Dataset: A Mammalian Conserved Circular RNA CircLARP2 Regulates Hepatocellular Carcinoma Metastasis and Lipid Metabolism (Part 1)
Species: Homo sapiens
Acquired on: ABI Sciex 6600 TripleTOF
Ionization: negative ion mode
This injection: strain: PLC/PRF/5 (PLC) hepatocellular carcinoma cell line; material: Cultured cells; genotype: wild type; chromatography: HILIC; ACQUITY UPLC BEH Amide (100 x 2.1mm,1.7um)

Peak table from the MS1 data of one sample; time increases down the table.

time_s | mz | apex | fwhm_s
288 | 735.909 | 1.5e3 | 5
288 | 330.899 | 1.4e3 | 8
288 | 114.980 | 1.3e3 | 5
288 | 435.948 | 1.2e3 | 3
288 | 588.831 | 9.4e3 | 5
288 | 686.815 | 9.2e3 | 5
288 | 882.767 | 6.8e3 | 6
288 | 408.911 | 5.9e3 | 9
288 | 604.865 | 2.5e3 | 6
288 | 328.897 | 2.3e3 | 7
288 | 436.951 | 2.2e3 | 3
288 | 412.961 | 2.0e3 | 3
288 | 314.979 | 2.0e3 | 5
288 | 606.866 | 1.8e3 | 5
288 | 338.927 | 1.5e3 | 8
288 | 299.001 | 1.5e3 | 7
288 | 142.975 | 1.3e3 | 7
289 | 784.795 | 6.6e3 | 5
289 | 982.741 | 3.9e3 | 6
289 | 1080.714 | 3.0e3 | 5
289 | 826.865 | 1.9e3 | 7
289 | 981.747 | 1.5e3 | 6
289 | 690.812 | 1.4e3 | 7
289 | 312.934 | 1.1e3 | 11
290 | 454.918 | 8.5e3 | 8
290 | 884.768 | 7.5e3 | 5
290 | 552.897 | 6.9e3 | 7
290 | 156.505 | 6.4e3 | 9
290 | 1136.757 | 4.0e3 | 6
290 | 984.742 | 2.0e3 | 7
290 | 258.970 | 1.6e3 | 5
290 | 254.174 | 1.5e3 | 7
290 | 788.781 | 1.5e3 | 5
290 | 553.894 | 1.4e3 | 6
290 | 353.833 | 1.2e3 | 7
290 | 454.924 | 1.0e4 | 7
290 | 356.942 | 9.8e3 | 7
290 | 1038.786 | 8.2e3 | 7
290 | 453.928 | 8.0e3 | 6
290 | 846.828 | 7.3e3 | 7
290 | 1078.725 | 2.7e3 | 6
290 | 441.980 | 2.7e3 | 3
290 | 1176.696 | 2.1e3 | 7
290 | 841.852 | 2.0e3 | 7
290 | 848.839 | 1.8e3 | 6
290 | 1140.769 | 1.7e3 | 3
290 | 652.876 | 1.5e3 | 7
290 | 1043.770 | 1.2e3 | 6
290 | 230.924 | 1.2e3 | 4
290 | 357.938 | 1.1e3 | 4
291 | 61.018 | 5.3e3 | 26
291 | 1042.786 | 2.9e3 | 7
291 | 749.846 | 2.5e3 | 4
291 | 449.512 | 1.6e3 | 7
291 | 1037.808 | 1.3e3 | 6
292 | 650.876 | 8.4e3 | 8
292 | 515.950 | 5.0e3 | 5
292 | 999.860 | 3.7e3 | 7
292 | 710.914 | 3.6e3 | 5
292 | 351.841 | 2.6e3 | 7
292 | 315.098 | 2.4e3 | 9
292 | 939.822 | 1.9e3 | 7
292 | 998.883 | 1.5e3 | 6
292 | 1103.808 | 1.5e3 | 6
292 | 1195.830 | 1.4e3 | 7
292 | 473.997 | 9.6e3 | 6
292 | 899.886 | 8.4e3 | 7
292 | 901.887 | 7.3e3 | 4
292 | 438.054 | 7.3e3 | 5
292 | 571.976 | 6.9e3 | 6
292 | 903.867 | 6.6e3 | 6
292 | 670.969 | 6.3e3 | 6
292 | 439.053 | 5.8e3 | 5
292 | 669.950 | 5.8e3 | 5
292 | 629.034 | 4.3e3 | 7
292 | 865.918 | 4.3e3 | 7
292 | 730.986 | 4.0e3 | 5
292 | 858.971 | 4.0e3 | 5
292 | 862.942 | 4.0e3 | 5
292 | 1001.844 | 3.7e3 | 6
292 | 732.995 | 3.4e3 | 4
292 | 943.815 | 3.2e3 | 7
292 | 1099.810 | 2.8e3 | 5
292 | 1003.841 | 2.8e3 | 5
292 | 671.962 | 2.6e3 | 4
292 | 119.049 | 2.5e3 | 7
292 | 1159.850 | 2.3e3 | 3
292 | 808.889 | 2.3e3 | 7
292 | 907.851 | 2.3e3 | 6
292 | 574.980 | 2.0e3 | 5
292 | 749.858 | 1.9e3 | 6
292 | 998.867 | 1.7e3 | 5
292 | 966.874 | 1.4e3 | 3
292 | 945.797 | 1.4e3 | 6
292 | 958.948 | 1.4e3 | 5
293 | 764.968 | 8.2e3 | 5
293 | 760.996 | 6.8e3 | 5
293 | 531.058 | 5.9e3 | 3
293 | 572.984 | 5.3e3 | 7
293 | 711.899 | 4.2e3 | 5
293 | 767.927 | 3.5e3 | 7
293 | 1095.840 | 3.2e3 | 7
293 | 963.900 | 3.1e3 | 4
293 | 944.808 | 3.1e3 | 8
293 | 828.966 | 2.8e3 | 5
293 | 573.974 | 2.7e3 | 3
293 | 613.928 | 2.5e3 | 5
293 | 922.968 | 2.5e3 | 6
293 | 770.938 | 2.4e3 | 10
293 | 635.012 | 2.2e3 | 5
293 | 634.018 | 2.1e3 | 5
293 | 965.886 | 2.1e3 | 5
293 | 729.014 | 2.0e3 | 5
293 | 179.508 | 1.8e3 | 6
293 | 1197.812 | 1.7e3 | 5
293 | 536.031 | 1.7e3 | 5
293 | 1193.816 | 1.5e3 | 6
293 | 890.003 | 1.5e3 | 3
293 | 792.024 | 1.5e3 | 5
293 | 847.809 | 1.4e3 | 4
293 | 1054.926 | 1.4e3 | 5
293 | 788.040 | 1.4e3 | 4
293 | 928.940 | 1.3e3 | 4
293 | 1004.831 | 1.2e3 | 6
294 | 663.018 | 7.6e3 | 5
294 | 433.078 | 7.2e3 | 4
294 | 633.006 | 6.6e3 | 6
294 | 766.964 | 4.1e3 | 6
294 | 476.003 | 3.8e3 | 6
294 | 477.002 | 3.6e3 | 3
294 | 956.950 | 3.4e3 | 5
294 | 711.912 | 3.3e3 | 5
294 | 768.930 | 3.2e3 | 3
294 | 824.983 | 3.1e3 | 5
294 | 762.992 | 3.0e3 | 6
294 | 524.118 | 2.9e3 | 5
294 | 900.903 | 2.4e3 | 5
294 | 146.082 | 2.2e3 | 8
294 | 720.081 | 2.0e3 | 5
294 | 1063.868 | 1.9e3 | 3
294 | 537.030 | 1.8e3 | 4
294 | 244.059 | 1.8e3 | 7
294 | 1020.939 | 1.6e3 | 3
294 | 273.107 | 7.4e3 | 5
294 | 369.085 | 5.3e3 | 6
294 | 622.101 | 2.4e3 | 8
294 | 115.716 | 2.3e3 | 8
294 | 743.868 | 2.2e3 | 7
294 | 688.812 | 2.1e3 | 4
294 | 645.893 | 1.6e3 | 8
294 | 818.059 | 1.4e3 | 4
295 | 221.982 | 5.9e3 | 9
295 | 724.053 | 1.7e3 | 5
295 | 401.097 | 1.7e3 | 5
295 | 164.043 | 1.6e3 | 7
296 | 221.985 | 6.2e3 | 6
296 | 785.941 | 3.5e3 | 3
296 | 885.915 | 1.9e3 | 3
296 | 298.150 | 1.6e3 | 7
296 | 728.884 | 8.3e3 | 3
296 | 589.985 | 6.9e3 | 3
296 | 687.959 | 6.4e3 | 3
296 | 632.900 | 5.5e3 | 3
296 | 534.922 | 4.8e3 | 3
296 | 730.884 | 4.0e3 | 3
296 | 591.982 | 2.8e3 | 3
296 | 789.912 | 2.6e3 | 3
296 | 459.040 | 2.4e3 | 3
296 | 828.861 | 2.3e3 | 3
296 | 693.936 | 2.1e3 | 3
296 | 924.836 | 1.9e3 | 3
296 | 319.962 | 1.3e3 | 5
297 | 712.908 | 8.8e3 | 3
297 | 421.078 | 4.0e3 | 5
297 | 497.976 | 3.8e3 | 3
297 | 810.880 | 3.2e3 | 3
297 | 401.964 | 2.7e3 | 3
297 | 673.987 | 2.5e3 | 5
297 | 576.011 | 1.6e3 | 6
297 | 61.988 | 1.2e3 | 7
298 | 480.002 | 1.0e4 | 3
298 | 420.973 | 7.3e3 | 3
298 | 319.129 | 2.9e3 | 5
298 | 584.981 | 7.2e3 | 3
298 | 640.041 | 6.3e3 | 3
298 | 242.063 | 3.6e3 | 5
298 | 79.956 | 3.3e3 | 7
298 | 1024.956 | 2.9e3 | 3
298 | 212.092 | 2.3e3 | 3
298 | 278.987 | 2.2e3 | 3
298 | 126.002 | 1.4e3 | 5
299 | 624.062 | 9.3e3 | 4
299 | 542.051 | 8.3e3 | 5
299 | 285.052 | 5.3e3 | 5
299 | 830.993 | 4.5e3 | 5
299 | 1008.974 | 4.1e3 | 3
299 | 804.049 | 3.7e3 | 4
299 | 846.971 | 2.4e3 | 3
299 | 230.046 | 2.3e3 | 5
299 | 886.037 | 2.1e3 | 3
299 | 590.076 | 1.4e3 | 7
300 | 706.063 | 7.9e3 | 5
300 | 836.978 | 7.5e3 | 3
300 | 710.040 | 6.6e3 | 3
300 | 452.019 | 5.8e3 | 5
300 | 263.012 | 5.7e3 | 10
300 | 754.977 | 5.3e3 | 4
300 | 672.967 | 5.3e3 | 5
300 | 147.066 | 4.9e3 | 6
300 | 1075.000 | 4.9e3 | 5
300 | 288.014 | 4.8e3 | 3
300 | 1156.996 | 3.8e3 | 3
300 | 613.077 | 3.6e3 | 7
300 | 328.984 | 3.2e3 | 9
300 | 362.981 | 2.2e3 | 20
300 | 181.013 | 1.3e3 | 10
300 | 788.066 | 7.5e3 | 3
300 | 918.991 | 5.9e3 | 4
300 | 616.028 | 5.1e3 | 5
300 | 427.016 | 4.5e3 | 7
300 | 534.018 | 4.1e3 | 5
300 | 858.068 | 3.6e3 | 8
300 | 447.035 | 2.7e3 | 4
300 | 280.978 | 2.5e3 | 14
300 | 816.016 | 2.1e3 | 6
300 | 1116.079 | 2.0e3 | 5
300 | 381.004 | 1.8e3 | 12
300 | 394.056 | 1.5e3 | 5
300 | 1038.062 | 1.3e3 | 5
301 | 694.067 | 9.6e3 | 9
301 | 574.991 | 7.9e3 | 4
301 | 410.984 | 6.9e3 | 8
301 | 1142.035 | 3.8e3 | 4
301 | 1082.989 | 3.4e3 | 5
301 | 509.021 | 3.1e3 | 8
301 | 918.094 | 3.0e3 | 3
301 | 212.095 | 2.3e3 | 4
301 | 698.025 | 2.1e3 | 5
301 | 780.036 | 2.1e3 | 5
301 | 862.031 | 1.7e3 | 4
301 | 720.037 | 1.6e3 | 3
301 | 283.032 | 1.4e3 | 6
302 | 622.057 | 8.9e3 | 3
302 | 540.048 | 6.4e3 | 5
302 | 950.070 | 5.8e3 | 3
302 | 776.075 | 5.2e3 | 6
302 | 613.058 | 3.5e3 | 5
302 | 667.109 | 3.0e3 | 4
302 | 1150.029 | 1.9e3 | 5
302 | 672.096 | 1.7e3 | 4
302 | 1104.058 | 1.6e3 | 4
302 | 1019.074 | 1.6e3 | 5
302 | 99.007 | 1.3e3 | 7
302 | 802.025 | 1.2e3 | 4
302 | 831.115 | 1.1e3 | 5
302 | 786.059 | 1.0e4 | 5
302 | 868.055 | 5.4e3 | 5
302 | 540.041 | 5.4e3 | 7
302 | 858.083 | 4.2e3 | 7
302 | 308.033 | 3.7e3 | 5
302 | 499.121 | 3.4e3 | 3
302 | 526.993 | 2.5e3 | 7
302 | 1182.104 | 2.5e3 | 4
302 | 909.151 | 2.4e3 | 5
302 | 585.093 | 1.7e3 | 5
302 | 928.029 | 1.4e3 | 5
302 | 1128.043 | 1.3e3 | 5
302 | 1056.027 | 1.2e3 | 5
302 | 783.007 | 1.1e3 | 5
303 | 656.996 | 9.1e3 | 10
303 | 854.106 | 7.4e3 | 6
303 | 827.141 | 5.3e3 | 4
303 | 492.993 | 4.8e3 | 7
303 | 1032.059 | 4.5e3 | 4
303 | 1122.047 | 3.7e3 | 6
303 | 986.020 | 3.6e3 | 5
303 | 794.049 | 3.3e3 | 5
303 | 503.098 | 2.6e3 | 5
303 | 951.061 | 2.3e3 | 5
303 | 663.129 | 2.3e3 | 4
303 | 947.574 | 1.7e3 | 4
303 | 1196.041 | 1.6e3 | 7
303 | 440.689 | 1.5e3 | 4
303 | 759.103 | 1.4e3 | 5
303 | 1115.084 | 1.2e3 | 5
303 | 1197.077 | 1.1e3 | 5
304 | 907.135 | 9.4e3 | 5
304 | 989.130 | 7.9e3 | 5
304 | 1071.139 | 5.2e3 | 4
304 | 1040.054 | 4.2e3 | 6
304 | 1114.065 | 2.9e3 | 7
304 | 988.587 | 2.9e3 | 5
304 | 1152.577 | 2.7e3 | 8
304 | 940.070 | 2.6e3 | 5
304 | 1111.562 | 2.1e3 | 6
304 | 1019.119 | 1.9e3 | 8
304 | 767.655 | 1.8e3 | 3
304 | 854.994 | 1.4e3 | 5
304 | 959.028 | 1.2e3 | 6
304 | 1174.052 | 1.2e3 | 13
304 | 1154.103 | 1.1e3 | 5
304 | 740.998 | 1.1e3 | 4
304 | 1092.535 | 1.1e3 | 4
304 | 876.060 | 5.3e3 | 5
304 | 958.048 | 4.7e3 | 6
304 | 712.038 | 4.5e3 | 3
304 | 1068.002 | 3.5e3 | 6
304 | 1111.581 | 3.3e3 | 4
304 | 386.814 | 2.9e3 | 4
304 | 545.019 | 2.1e3 | 8
304 | 444.982 | 1.7e3 | 8
304 | 1041.042 | 1.3e3 | 5
305 | 783.025 | 2.8e3 | 12
305 | 365.030 | 2.2e3 | 9
305 | 217.007 | 1.9e3 | 7
305 | 709.036 | 1.4e3 | 12
305 | 575.982 | 1.3e3 | 4
305 | 144.021 | 1.1e3 | 3
305 | 921.090 | 1.1e3 | 5
306 | 304.075 | 1.0e4 | 6
306 | 1070.577 | 3.7e3 | 5
306 | 226.027 | 3.3e3 | 5
306 | 1193.580 | 2.9e3 | 5
306 | 814.006 | 2.6e3 | 4
306 | 773.000 | 1.8e3 | 8
306 | 642.991 | 1.7e3 | 5
306 | 550.310 | 1.2e3 | 4
306 | 143.510 | 1.2e3 | 4
306 | 1141.050 | 4.6e3 | 6
306 | 1029.589 | 2.8e3 | 4
306 | 1032.073 | 2.1e3 | 6
306 | 637.218 | 1.6e3 | 14
306 | 987.009 | 1.5e3 | 10
307 | 467.566 | 7.2e3 | 7
307 | 627.019 | 2.7e3 | 5
307 | 719.029 | 2.5e3 | 4
307 | 1060.013 | 1.2e3 | 6
307 | 467.557 | 8.4e3 | 5
307 | 1182.997 | 1.2e3 | 10
308 | 1052.061 | 5.8e3 | 4
308 | 1054.043 | 2.2e3 | 3
308 | 950.071 | 2.1e3 | 4
308 | 1078.073 | 2.1e3 | 3
308 | 468.553 | 2.0e3 | 9
308 | 562.027 | 2.0e3 | 3
308 | 1119.063 | 2.0e3 | 3
308 | 1085.571 | 1.7e3 | 6
308 | 1195.057 | 1.7e3 | 4
308 | 1136.043 | 1.7e3 | 3
308 | 996.073 | 1.6e3 | 3
308 | 855.012 | 1.5e3 | 4
308 | 839.045 | 1.2e3 | 9
309 | 385.813 | 1.0e4 | 10
309 | 1112.082 | 9.7e3 | 3
309 | 1036.565 | 5.1e3 | 3
309 | 786.074 | 4.3e3 | 4
309 | 971.050 | 3.2e3 | 4
309 | 1037.070 | 2.8e3 | 3
309 | 1153.063 | 2.5e3 | 5
309 | 854.983 | 1.6e3 | 6
309 | 709.019 | 1.6e3 | 12
309 | 1160.572 | 1.6e3 | 3
309 | 965.553 | 1.3e3 | 3
309 | 1010.040 | 1.2e3 | 12
309 | 1194.070 | 7.9e3 | 4
309 | 1134.053 | 5.7e3 | 4
309 | 530.053 | 2.0e3 | 6
309 | 850.531 | 1.1e3 | 8
309 | 1047.541 | 1.1e3 | 3
310 | 549.300 | 8.6e3 | 4
310 | 958.029 | 3.0e3 | 9
310 | 612.073 | 2.5e3 | 4
310 | 795.539 | 1.9e3 | 10
310 | 823.004 | 1.9e3 | 8
310 | 1141.011 | 1.9e3 | 6
310 | 1114.044 | 1.5e3 | 6
310 | 1056.030 | 1.5e3 | 4
310 | 1130.055 | 1.5e3 | 4
310 | 955.048 | 1.1e3 | 5
310 | 299.000 | 1.1e3 | 6
310 | 841.050 | 1.1e3 | 3
311 | 556.064 | 9.7e3 | 4
311 | 720.074 | 9.5e3 | 3
311 | 554.038 | 9.0e3 | 14
311 | 638.069 | 8.6e3 | 4
311 | 731.021 | 7.7e3 | 4
311 | 964.057 | 5.5e3 | 12
311 | 1179.733 | 3.9e3 | 3
311 | 1019.002 | 2.9e3 | 17
311 | 526.985 | 2.5e3 | 5
311 | 1048.081 | 2.4e3 | 4
311 | 609.001 | 2.2e3 | 7
311 | 79.597 | 1.8e3 | 8
311 | 936.989 | 1.5e3 | 6
311 | 392.056 | 8.1e3 | 3
311 | 802.064 | 5.9e3 | 5
311 | 884.073 | 4.4e3 | 3
311 | 1180.421 | 2.7e3 | 4
311 | 1047.064 | 2.0e3 | 12
311 | 1142.037 | 1.1e3 | 5
